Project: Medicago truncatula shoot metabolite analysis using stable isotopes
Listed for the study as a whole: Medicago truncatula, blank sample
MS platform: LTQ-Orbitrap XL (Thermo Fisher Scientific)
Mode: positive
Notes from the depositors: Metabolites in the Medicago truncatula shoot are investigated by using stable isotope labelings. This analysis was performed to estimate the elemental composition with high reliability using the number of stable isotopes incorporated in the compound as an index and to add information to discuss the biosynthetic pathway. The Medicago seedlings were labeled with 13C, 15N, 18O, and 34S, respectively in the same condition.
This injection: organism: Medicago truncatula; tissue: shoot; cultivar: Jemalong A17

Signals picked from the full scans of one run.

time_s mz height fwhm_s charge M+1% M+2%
2818 766.561 1.6e5 499 1 44 -
2818 740.545 1.1e5 461 - - -
2840 279.160 2.2e5 14 1 19 -
2843 790.587 1.4e5 45 - - -
2843 789.584 1.3e5 36 - - -
2843 781.556 1.2e5 169 - - -
2845 794.600 2.4e5 45 - - -
2845 792.594 2.2e5 45 - - -
2845 791.590 1.7e5 45 - - -
2845 744.555 1.3e5 480 - - -
2847 795.604 2.4e5 39 1 72 46
2848 793.597 2.2e5 46 - - -
2850 780.553 2.2e5 449 - - -
2852 856.543 1.6e5 10 1 45 -
2854 417.280 1.7e5 16 1 31 -
2855 841.472 1.9e5 14 1 56 13
2859 845.504 2.1e5 16 1 53 12
2859 840.549 2.0e5 14 1 52 10
2859 787.501 1.2e5 14 1 48 -
2869 751.295 1.4e5 12 1 36 -
2876 771.506 2.2e5 26 - - -
2876 829.509 1.7e5 24 1 53 14
2876 841.473 1.6e5 19 1 49 -
2879 986.607 1.2e5 28 1 63 17
2879 991.562 1.1e5 26 1 58 19
2881 298.275 1.4e5 12 1 22 -
2883 383.259 1.1e5 16 1 24 -
2886 843.489 1.3e5 10 1 51 -
2888 809.649 1.1e5 77 - - -
2893 686.449 5.1e5 28 1 40 8
2893 691.404 4.7e5 26 1 39 10
2893 651.412 1.7e5 28 1 40 -
2893 633.401 1.7e5 26 1 41 8
2897 810.652 1.6e5 71 - - -
2897 814.665 1.2e5 77 1 61 -
2900 808.707 2.3e5 80 1 75 42
2902 811.656 1.8e5 75 - - -
2902 812.659 1.8e5 80 - - -
2902 813.662 1.5e5 80 - - -
2902 803.690 1.2e5 79 - - -
